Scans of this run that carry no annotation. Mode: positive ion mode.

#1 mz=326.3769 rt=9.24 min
326.3768[1000] 311.2937[8] 251.0433[9] 245.2235[6] 233.0324[7] 215.0220[11] 187.2208[23] 186.2174[223] 184.2012[26] 179.1385[9] 165.1218[6] 163.1434[7] 161.1277[7] 152.0569[6] 151.1063[6] 147.1119[10] 137.0900[9] 133.0963[15] 123.1113[7] 121.0967[6] 119.0814[5]

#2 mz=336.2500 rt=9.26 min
336.2520[27] 321.2392[25] 296.2765[32] 295.2722[255] 279.2516[43] 278.2462[186] 277.2644[34] 262.2202[37] 261.2179[50] 234.1430[25] 221.1309[111] 220.1275[1000] 206.1098[80] 194.1118[32] 179.1391[37] 175.1416[34] 173.1282[25] 171.1413[25] 165.1062[36] 154.1167[34] 150.0851[28] 136.0667[42]

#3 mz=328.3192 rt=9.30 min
326.3767[1000] 313.2989[25] 312.2969[159] 311.2927[836] 310.3088[40] 277.8356[24] 245.2238[26] 187.2210[21] 186.2170[231] 184.2020[24] 179.1383[27] 175.1441[24] 161.1283[33] 147.1112[28] 133.0954[27] 123.1115[25]

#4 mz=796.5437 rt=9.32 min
485.0739[125] 467.1006[101] 388.1543[181] 386.1541[222] 372.3452[283] 368.1863[127] 366.2593[135] 366.1746[124] 336.2493[141] 320.2534[124] 319.2422[154] 318.2386[1000] 296.2569[292] 279.2317[221] 278.2156[129] 277.2143[549] 233.1867[418] 221.1345[105] 209.1133[120] 177.1079[324] 165.0866[123] 133.0806[141]

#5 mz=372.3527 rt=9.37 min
325.3285[37] 324.3252[238] 313.2990[29] 312.2963[204] 311.2929[1000] 284.2639[33] 283.2607[153] 268.2617[31]

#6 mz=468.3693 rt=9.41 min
318.2426[239] 298.2742[233] 296.2528[228] 294.2396[261] 283.2802[361] 282.2769[1000] 281.2441[242] 280.2630[616] 263.2340[765] 246.2265[202] 245.2231[539] 204.9318[255] 200.9801[261] 184.1646[203] 184.0137[319] 181.1541[206] 179.1389[208] 172.1279[345] 170.1138[754] 169.9992[212] 165.1610[222] 155.1014[390]

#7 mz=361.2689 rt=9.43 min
359.3495[437] 358.3456[854] 320.2529[929] 319.2415[229] 318.2393[1000] 316.2244[338] 306.7584[227] 283.2646[258] 261.2192[411] 254.0448[236] 243.2080[349] 181.1536[269] 177.1585[300] 170.1120[254] 157.9861[305] 155.1027[267] 151.1059[271] 137.1254[260] 137.0913[334] 135.1110[333] 135.0757[305] 121.0975[294]

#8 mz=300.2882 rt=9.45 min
298.3448[323] 282.2790[239] 240.2664[484] 212.2335[204] 189.8625[180] 183.1335[416] 172.8575[275] 169.1174[400] 167.1385[181] 154.1259[216] 153.1223[479] 150.1302[188] 149.1269[579] 147.1115[180] 145.0947[208] 136.1140[291] 135.1115[1000] 133.0965[160] 125.0919[202] 121.0960[536] 119.0808[214] 117.0641[216]

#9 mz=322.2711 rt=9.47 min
318.2408[300] 233.8963[310] 230.8589[262] 220.8625[283] 219.1713[502] 215.8846[656] 202.8639[335] 192.8694[312] 186.2175[1000] 175.1446[325] 172.8578[280] 163.1419[270] 155.1010[234] 149.1276[304] 147.1127[340] 137.0899[317] 135.1121[473] 133.0954[848] 123.1109[545] 123.0759[506] 121.0963[236] 119.0788[240]

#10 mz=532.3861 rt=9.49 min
386.1524[151] 349.1660[104] 323.2326[84] 319.2428[191] 318.2378[1000] 280.2627[135] 278.2177[119] 277.2132[202] 272.0545[97] 270.2411[103] 263.2354[113] 256.2607[93] 245.2227[135] 243.2092[116] 242.2079[106] 242.1725[142] 239.1455[103] 233.1877[160] 220.1272[183] 194.1118[201] 172.1282[107] 147.0756[153]

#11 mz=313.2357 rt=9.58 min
293.2096[176] 277.2147[173] 256.2626[268] 255.2297[622] 251.2337[179] 248.2059[277] 247.2034[1000] 233.1866[192] 219.1706[183] 193.1552[223] 179.1394[207] 172.1274[205] 169.1179[227] 165.1231[581] 155.1026[453] 153.1230[196] 151.1067[223] 147.1121[232] 135.1117[239] 133.0969[242] 131.0808[258] 119.0816[219]

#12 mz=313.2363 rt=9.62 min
293.2094[176] 275.2005[114] 255.2292[537] 248.2074[259] 247.2035[1000] 237.1080[129] 227.8810[163] 219.1709[141] 183.1333[270] 169.1179[220] 165.1236[167] 163.1073[121] 161.1288[158] 155.1025[322] 151.1077[187] 149.1277[113] 149.0910[193] 147.1119[125] 135.1125[142] 135.0750[136] 133.0964[188] 121.0959[256]

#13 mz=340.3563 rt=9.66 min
340.3567[1000] 283.2592[59] 261.2193[42] 245.2235[39] 243.2079[58] 241.2319[34] 240.2294[145] 233.2228[55] 219.2082[34] 187.1440[30] 183.1700[31] 179.1391[31] 169.1176[38] 161.1280[51] 153.0864[32] 147.1114[36] 141.1232[32] 139.1065[30] 135.1118[73] 133.0953[56] 131.0808[39] 123.1125[37]

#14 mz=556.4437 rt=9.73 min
383.2439[303] 371.2256[811] 369.2243[321] 366.2610[292] 350.1777[198] 340.3180[209] 319.2424[205] 318.2387[684] 311.2940[309] 283.2600[274] 283.1748[323] 270.2392[218] 242.0440[282] 225.1089[432] 225.0421[230] 213.0388[226] 201.1114[223] 199.1311[243] 195.1181[282] 177.1084[1000] 158.1486[206] 133.0803[881]

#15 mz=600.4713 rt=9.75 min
415.2534[255] 371.2255[65] 320.2565[67] 319.2430[65] 318.2387[704] 312.2969[338] 311.2925[1000] 306.2037[72] 304.2230[144] 302.2632[85] 296.2552[73] 292.2249[101] 290.2069[250] 288.2514[113] 239.0577[68] 227.1968[89] 221.1354[79] 216.1279[65] 215.1237[763] 194.1128[64] 177.1075[288] 133.0801[265]

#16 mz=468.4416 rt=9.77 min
468.4424[466] 466.4998[216] 368.3530[1000] 328.3233[179] 318.2396[233] 312.2956[171] 311.2930[367] 283.1723[472] 280.2629[299] 279.2296[194] 277.2151[249] 263.2350[306] 245.2227[300] 195.1192[189] 177.1092[230] 172.1296[197] 170.1130[901] 163.1433[179] 155.1018[379] 154.1183[186] 152.1020[187] 133.0807[410]

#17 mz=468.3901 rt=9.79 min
369.3561[154] 368.3517[776] 311.2936[179] 298.2711[148] 296.2552[190] 283.1733[695] 281.2437[145] 280.2615[241] 279.2287[262] 277.2146[253] 263.2352[155] 261.2194[210] 245.2230[303] 239.1450[324] 227.1983[152] 195.1183[186] 177.1078[399] 172.1278[186] 170.1131[1000] 155.1020[444] 152.1030[225] 133.0808[580]

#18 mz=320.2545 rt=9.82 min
318.2392[576] 317.1885[244] 301.1401[363] 256.2337[346] 255.2309[777] 244.0446[225] 219.1702[1000] 207.9681[259] 203.9007[253] 203.1403[223] 199.1275[209] 190.8664[203] 185.8891[196] 183.9972[240] 178.9165[194] 172.8572[200] 169.0155[273] 165.1224[269] 155.9914[215] 147.0733[250] 135.9210[309] 135.1124[294]

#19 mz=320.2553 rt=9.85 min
320.2556[387] 318.2386[478] 289.1807[184] 256.2361[201] 255.2288[316] 235.8499[234] 225.0442[170] 219.1718[1000] 204.1398[203] 187.1079[268] 185.9918[162] 185.8873[495] 181.0126[168] 178.9164[234] 169.0146[327] 163.1073[168] 162.8281[232] 154.9979[332] 154.1174[193] 147.1102[268] 140.9808[206] 119.0839[195]

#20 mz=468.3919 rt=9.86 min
466.4994[107] 368.3513[113] 320.2548[118] 311.2924[105] 296.2570[230] 283.1735[211] 281.2476[102] 280.2618[271] 279.2305[230] 277.2135[128] 263.2346[460] 245.2240[166] 195.1174[112] 177.1082[178] 172.1286[218] 171.1165[137] 170.1131[1000] 155.1022[375] 153.0853[106] 152.1019[187] 133.0803[190] 128.1369[114]

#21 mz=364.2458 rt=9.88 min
364.2456[1000] 362.2315[42] 361.2367[27] 349.2737[57] 334.2333[29] 327.2702[49] 321.2583[59] 320.2546[331] 319.2415[173] 318.2390[776] 316.2247[52] 280.2616[39] 266.1340[31] 252.1172[29] 248.1582[34] 196.1231[29] 195.1188[204] 194.1113[62] 185.0779[39] 172.1282[33] 151.0912[40] 133.0801[28]

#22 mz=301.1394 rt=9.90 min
298.2733[396] 256.2607[316] 245.0581[329] 213.2369[390] 212.2339[1000] 199.8565[473] 194.9348[392] 190.8679[551] 189.8605[874] 172.8574[775] 169.1176[467] 166.9987[339] 165.9732[326] 161.1282[673] 155.9898[439] 155.1013[359] 149.1271[384] 147.1110[557] 135.1115[741] 133.0952[583] 123.1114[612] 119.0804[302]

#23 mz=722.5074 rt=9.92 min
552.5074[125] 551.5053[500] 395.2773[118] 378.2236[72] 366.2607[108] 335.2585[90] 332.2208[73] 318.2381[150] 292.2328[269] 291.2297[1000] 289.2522[63] 277.2133[64] 247.2028[466] 239.0559[83] 222.1090[61] 194.1125[110] 193.1189[70] 191.1020[110] 180.0962[71] 177.1087[151] 165.0862[77] 133.0809[205]

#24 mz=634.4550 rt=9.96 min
336.2517[139] 335.2571[51] 334.2333[47] 320.2536[132] 319.2426[236] 318.2395[1000] 302.2448[53] 296.2556[43] 292.2324[107] 291.2300[675] 290.2073[41] 280.2625[65] 279.2304[42] 273.2198[58] 248.2063[76] 247.2028[389] 221.1337[52] 220.1274[72] 209.1136[67] 177.1080[178] 165.0866[102] 133.0808[160]

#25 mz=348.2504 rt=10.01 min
309.0781[118] 302.2426[323] 292.1961[72] 291.0660[537] 289.0718[108] 265.0862[297] 249.8280[72] 248.0805[124] 247.0757[1000] 245.0800[83] 245.0597[220] 243.0637[103] 241.2330[151] 236.1246[109] 227.1970[143] 222.1059[73] 190.8697[92] 161.1264[73] 155.1008[163] 147.1115[74] 137.1016[168] 135.1107[103]

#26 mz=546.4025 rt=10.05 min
504.5173[47] 403.2311[107] 335.2558[47] 318.2393[87] 315.1790[66] 302.2442[142] 292.2334[251] 291.2301[1000] 273.2193[45] 266.2821[43] 248.2071[152] 247.2032[680] 220.1270[51] 209.1134[256] 191.1021[52] 177.1079[218] 166.0898[48] 165.0865[289] 163.1073[58] 147.0754[80] 133.0806[279] 121.0603[72]

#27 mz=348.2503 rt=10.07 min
346.3464[226] 309.0787[283] 303.2467[193] 302.2434[825] 291.0666[840] 284.2653[203] 283.2597[156] 265.0860[252] 248.0776[210] 247.0753[1000] 246.2273[171] 245.0592[381] 241.2338[174] 236.1227[278] 234.1078[232] 227.1988[342] 173.1271[175] 172.1291[169] 156.1042[159] 155.1007[256] 149.1268[160] 119.0816[196]

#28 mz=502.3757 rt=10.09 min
500.4825[48] 359.2063[89] 318.2398[71] 292.2329[64] 291.2299[304] 271.1521[43] 269.3018[92] 268.2979[1000] 267.2853[61] 266.2822[431] 264.2654[46] 256.2607[117] 248.2069[57] 247.2028[293] 239.2337[90] 228.2294[74] 209.1132[104] 177.1078[93] 165.0867[166] 147.0760[38] 133.0807[90] 121.0596[53]

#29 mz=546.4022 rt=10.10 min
504.5142[134] 403.2323[100] 319.2418[99] 318.2388[476] 303.2459[137] 302.2441[465] 292.2323[163] 291.2301[1000] 266.2825[206] 248.2073[170] 248.1208[110] 247.2030[645] 245.2241[129] 228.2286[158] 220.1280[365] 209.1131[142] 194.1116[102] 177.1087[153] 165.0871[270] 155.1022[130] 149.0911[120] 133.0801[376]

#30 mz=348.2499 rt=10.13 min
304.1825[350] 302.2430[1000] 292.0668[246] 291.0667[675] 283.2621[414] 265.0867[325] 262.1374[299] 247.0758[936] 246.2272[227] 246.1449[227] 245.0593[359] 227.1966[286] 212.8638[271] 205.1161[306] 177.1577[284] 170.0050[457] 161.1266[258] 155.1031[310] 137.1019[235] 135.1115[244] 131.0793[280] 123.1105[455]

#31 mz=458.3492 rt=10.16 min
455.2766[197] 347.1740[165] 335.1902[182] 318.2389[219] 315.1808[382] 292.2306[153] 291.2286[628] 291.1111[154] 279.2301[173] 277.2140[209] 271.1523[149] 255.0490[156] 247.2030[1000] 228.2297[969] 209.1138[494] 177.1078[170] 170.1140[197] 166.0892[228] 165.0868[566] 147.1119[159] 133.0813[254] 121.0592[424]

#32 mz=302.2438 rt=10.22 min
282.2778[210] 264.0272[145] 255.2456[158] 212.2331[1000] 200.8632[232] 199.8568[175] 194.9390[147] 190.8671[481] 189.8610[267] 183.9970[427] 175.1442[210] 173.8638[175] 173.1274[177] 172.8578[587] 170.0049[188] 156.8626[159] 155.9912[281] 155.1013[221] 149.0912[144] 140.9820[166] 137.9588[191] 131.0807[181]

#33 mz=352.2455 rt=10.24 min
352.2434[109] 350.2293[156] 334.2362[84] 290.1729[87] 277.2141[126] 276.1541[160] 257.1863[87] 248.1231[198] 236.1208[172] 234.1064[87] 227.1980[94] 222.1435[128] 222.1056[114] 220.1243[103] 210.1044[240] 194.1120[1000] 164.1000[86] 163.1070[148] 154.1178[157] 151.0878[124] 137.1021[128] 135.1126[84]

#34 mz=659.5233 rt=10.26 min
551.3315[215] 495.2678[266] 366.2612[499] 364.2454[276] 350.2302[134] 348.2489[196] 346.2712[163] 336.2503[346] 334.2341[487] 332.2196[231] 319.2427[189] 318.2391[997] 303.2474[216] 302.2439[1000] 280.2614[327] 277.2138[136] 263.2340[172] 261.2194[153] 220.1273[209] 194.1105[148] 172.1287[253] 155.1020[379]

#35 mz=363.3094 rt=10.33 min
361.3648[82] 360.3614[72] 327.2682[110] 321.2589[215] 320.2546[1000] 318.2401[302] 280.1507[159] 271.0967[81] 244.1550[114] 236.1228[101] 222.1076[69] 220.1274[106] 194.1117[118] 180.0953[82] 177.1595[70] 174.0012[78] 155.1014[73] 154.9975[70] 142.1175[65] 141.9543[82] 140.9814[99] 139.1050[70]

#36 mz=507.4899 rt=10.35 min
505.5202[31] 504.5149[62] 486.3436[27] 318.2390[24] 283.2614[98] 269.3013[153] 268.2978[719] 267.2851[39] 266.2818[165] 256.2607[112] 255.2489[163] 254.2454[1000] 239.2339[44] 238.2217[52] 237.2182[321] 220.2106[57] 219.2073[321] 184.1658[25] 163.1432[36] 156.1336[29] 149.1273[40] 135.1117[31]

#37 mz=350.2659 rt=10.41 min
304.2597[596] 304.1836[218] 302.2459[269] 299.7834[188] 291.0654[188] 254.8655[218] 248.1231[240] 247.2027[174] 247.0757[203] 239.7861[174] 236.1230[388] 234.1075[299] 227.1972[336] 222.1059[422] 206.1104[227] 194.1116[1000] 173.1276[244] 172.1269[329] 165.1073[193] 155.1022[990] 147.0753[234] 137.1025[626]

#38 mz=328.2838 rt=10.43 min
326.3766[400] 282.2771[1000] 265.2500[580] 247.2388[832] 241.2688[206] 240.2657[850] 215.8860[172] 191.1750[343] 181.1536[220] 177.1591[300] 167.1376[197] 163.1434[557] 153.1224[353] 149.1276[647] 142.1175[191] 139.1066[350] 135.1114[815] 128.1017[212] 125.0907[257] 123.1114[243] 121.0964[595] 121.0082[185]

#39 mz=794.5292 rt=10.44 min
794.5275[277] 350.2651[83] 336.2507[77] 335.2552[136] 318.2382[128] 292.2330[245] 291.2301[1000] 289.2509[83] 273.2200[115] 249.1300[124] 248.2053[111] 247.2032[451] 221.1344[120] 209.1141[93] 205.1031[388] 194.1113[114] 177.1079[355] 175.0919[138] 165.0867[93] 161.0761[153] 149.0910[71] 133.0806[238]

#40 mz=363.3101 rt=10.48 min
324.3611[134] 322.2011[114] 321.2596[415] 320.2539[1000] 318.2387[671] 316.2238[224] 280.1459[149] 264.1238[112] 256.2625[131] 255.2283[130] 244.1539[291] 242.0482[103] 234.0515[105] 226.9027[154] 222.1046[127] 217.1904[140] 206.1119[111] 194.1115[308] 170.1119[165] 155.1013[167] 147.1116[123] 129.0128[188]

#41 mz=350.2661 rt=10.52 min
304.2587[748] 299.7848[422] 290.1722[317] 276.1566[370] 271.7769[235] 262.1403[383] 250.1376[288] 248.1234[534] 247.0756[330] 236.1223[568] 234.1058[351] 227.1987[400] 222.1071[300] 194.1120[1000] 172.1293[381] 170.0063[273] 155.9903[242] 155.1012[310] 137.1014[843] 136.0701[250] 133.0957[273] 121.0968[294]

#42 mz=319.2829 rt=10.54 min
317.1895[140] 298.2708[150] 258.2652[94] 256.2328[259] 255.2286[1000] 237.8490[97] 220.1726[126] 219.1712[512] 215.8860[91] 215.8646[94] 199.1295[111] 189.1602[106] 175.9965[90] 175.1434[134] 172.8568[126] 172.1294[107] 169.0130[87] 157.9865[194] 156.9892[90] 137.1277[103] 135.9222[161] 133.9242[227]

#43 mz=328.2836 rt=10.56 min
326.3768[1000] 282.2778[594] 265.2513[447] 247.2393[570] 240.2656[829] 217.8814[385] 215.8857[476] 191.1760[272] 179.1379[386] 177.1597[263] 165.1226[323] 163.1434[438] 161.1282[320] 156.1329[283] 151.1068[402] 149.1274[866] 147.1112[319] 135.1116[744] 133.0962[415] 123.1112[314] 121.0958[546] 121.0085[649]

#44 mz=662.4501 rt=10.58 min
662.4517[109] 551.3311[279] 495.2672[300] 366.2606[386] 364.2449[153] 350.2654[317] 350.2295[116] 336.2507[238] 334.2346[210] 318.2391[666] 302.2433[290] 292.2332[216] 291.2297[1000] 248.2065[124] 247.2028[540] 220.1278[221] 209.1132[111] 205.1034[225] 194.1107[179] 177.1075[379] 165.0862[178] 133.0806[314]

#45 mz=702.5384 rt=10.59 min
504.3095[119] 503.3084[396] 378.2259[128] 366.2618[161] 364.2465[158] 334.2328[85] 320.2572[90] 318.2392[234] 309.1888[131] 292.2327[128] 291.2303[708] 280.2615[118] 265.1628[160] 247.2028[416] 221.1353[292] 209.1156[87] 205.1030[165] 194.1108[167] 178.1107[109] 177.1079[941] 134.0841[100] 133.0804[1000]

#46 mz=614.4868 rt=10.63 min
447.2592[72] 416.2573[59] 415.2543[284] 371.2273[69] 327.1999[49] 320.2536[51] 319.2420[204] 318.2395[1000] 292.2322[97] 291.2299[659] 290.2069[73] 283.1736[57] 273.2195[51] 265.1623[52] 248.2064[63] 247.2027[408] 221.1350[203] 209.1137[106] 205.1035[119] 177.1077[651] 165.0865[111] 133.0806[622]

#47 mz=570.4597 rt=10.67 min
504.5159[128] 403.2322[136] 372.2311[125] 371.2271[633] 327.2010[159] 292.2329[63] 291.2303[681] 284.2929[273] 283.1732[131] 266.2821[165] 265.1622[65] 247.2031[510] 239.1460[102] 221.1349[189] 209.1136[115] 205.1034[89] 178.1113[100] 177.1078[1000] 165.0863[206] 134.0844[75] 133.0806[958] 121.0591[58]

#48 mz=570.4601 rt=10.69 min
504.5154[165] 403.2331[149] 372.2301[101] 371.2276[530] 335.2569[59] 327.2003[185] 311.2926[72] 292.2333[104] 291.2299[688] 284.2928[251] 283.1733[155] 266.2823[136] 247.2027[438] 239.1468[101] 221.1348[169] 209.1136[124] 205.1029[68] 178.1110[90] 177.1075[935] 165.0863[148] 134.0841[62] 133.0806[1000]

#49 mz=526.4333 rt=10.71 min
506.5289[50] 359.2064[136] 328.2044[111] 327.2002[909] 318.2393[44] 292.2332[47] 291.2306[302] 284.1765[47] 283.1732[298] 247.2030[247] 242.2454[39] 239.1452[235] 221.1348[184] 209.1135[117] 195.1184[85] 194.1104[42] 178.1113[84] 177.1079[953] 165.0865[118] 134.0844[120] 133.0807[1000] 121.0597[45]

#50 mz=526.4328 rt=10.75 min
506.5322[59] 359.2062[146] 328.2042[158] 327.2005[776] 292.2336[49] 291.2305[417] 283.1731[284] 280.2617[43] 271.1519[41] 248.2060[46] 247.2029[333] 239.1460[195] 221.1346[137] 209.1133[95] 195.1181[103] 194.1109[39] 178.1115[88] 177.1078[865] 165.0866[191] 134.0843[99] 133.0808[1000] 121.0601[42]

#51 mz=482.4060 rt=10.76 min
480.5149[1000] 355.0688[66] 315.1795[89] 299.0600[66] 291.2296[100] 284.1768[153] 283.2607[55] 283.1733[889] 281.0496[191] 277.2138[56] 256.2608[54] 247.2023[128] 239.1459[320] 223.0598[188] 209.1140[55] 207.0288[76] 195.1186[186] 178.1113[78] 177.1076[578] 165.0860[110] 134.0840[64] 133.0805[996]

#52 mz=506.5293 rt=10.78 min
506.5312[982] 504.5162[95] 269.3015[176] 268.2979[1000] 267.2852[49] 266.2821[278] 257.2642[20] 256.2609[91] 239.2339[69]

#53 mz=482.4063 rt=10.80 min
480.5159[1000] 470.3499[35] 315.1790[152] 291.2302[142] 284.1777[53] 283.2611[73] 283.1736[591] 281.0499[58] 277.2143[57] 247.2033[170] 245.2231[55] 239.1468[216] 223.0605[56] 209.1141[74] 195.1187[140] 184.1290[39] 178.1115[49] 177.1078[491] 165.0864[135] 134.0843[38] 133.0807[687] 121.0608[46]

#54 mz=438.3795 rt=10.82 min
353.1805[33] 277.2146[43] 252.0658[36] 247.2022[43] 241.2129[31] 240.1490[139] 239.1463[1000] 227.1966[29] 198.1808[46] 195.1186[326] 183.0299[29] 178.1110[60] 177.1076[361] 171.1447[75] 170.0070[49] 169.0144[30] 165.0868[39] 158.0068[35] 154.1180[149] 151.0914[173] 134.0842[59] 133.0806[928]

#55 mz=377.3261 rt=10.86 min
333.2211[313] 332.2186[833] 318.2377[195] 284.2668[134] 283.2625[174] 255.2291[374] 227.1977[127] 210.1069[205] 195.1177[1000] 194.1106[166] 191.1579[120] 190.1563[303] 190.0820[687] 177.1069[131] 172.1300[172] 172.0021[142] 169.0152[154] 155.1009[160] 147.1111[117] 137.1029[207] 133.0802[420] 123.1114[120]

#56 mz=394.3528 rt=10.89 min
361.3135[105] 309.2766[137] 302.2415[75] 296.2914[126] 256.2609[131] 227.1978[70] 224.0505[64] 210.1074[88] 195.1187[1000] 194.1102[132] 193.1185[67] 183.0285[71] 177.1073[169] 170.1134[67] 158.1490[836] 158.0061[86] 156.1332[93] 151.0917[269] 149.0181[296] 142.1160[88] 133.0805[828] 121.0607[82]

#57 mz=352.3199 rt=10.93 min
350.2282[612] 335.2943[357] 317.2831[306] 307.3000[525] 254.8666[504] 248.1233[528] 236.1234[681] 222.1066[365] 209.1862[443] 204.0834[1000] 195.1704[379] 194.1105[532] 173.1281[401] 172.1105[464] 169.1536[482] 163.1430[336] 161.1287[494] 153.1216[307] 151.0914[436] 147.1127[337] 137.1019[635] 123.1113[310]

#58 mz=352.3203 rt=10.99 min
350.2280[979] 349.1838[411] 335.2935[426] 276.1547[395] 248.1221[804] 236.1226[629] 234.1078[629] 222.1091[399] 210.1064[420] 206.1125[418] 204.0833[558] 194.1119[813] 191.1386[458] 173.1284[405] 169.1180[458] 167.1382[495] 155.9889[395] 153.1234[442] 149.1271[1000] 149.0921[389] 137.1020[833] 135.1114[735]

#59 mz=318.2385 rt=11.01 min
318.2382[300] 315.1774[156] 257.2650[148] 256.2616[509] 256.2331[161] 255.2293[1000] 235.8506[166] 233.8513[239] 220.1746[132] 219.1710[337] 183.9977[240] 172.1284[135] 170.0072[130] 161.1268[189] 155.9911[251] 155.1016[254] 149.0913[130] 145.0978[170] 139.1058[138] 133.9263[230] 121.0962[151] 119.0809[176]

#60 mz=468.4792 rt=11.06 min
468.4788[278] 466.5372[269] 466.4977[367] 466.3519[718] 424.4526[100] 283.1723[116] 277.2137[145] 272.2921[167] 270.2440[184] 269.2456[566] 254.2820[649] 244.2609[333] 241.2136[278] 227.2523[211] 227.1968[104] 226.2493[1000] 171.1445[212] 170.1129[405] 155.1020[106] 154.1179[307] 152.1021[109] 133.0809[104]

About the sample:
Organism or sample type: Aspergillus nidulans
Mass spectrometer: impact II
Method: Bruker impact II
Strain: FGSC A4
Medium: AF6
Data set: Aspergillus nidulans FGSC A4 in different media
Keywords: Aspergillus nidulans FGSC A4, Aspergillus
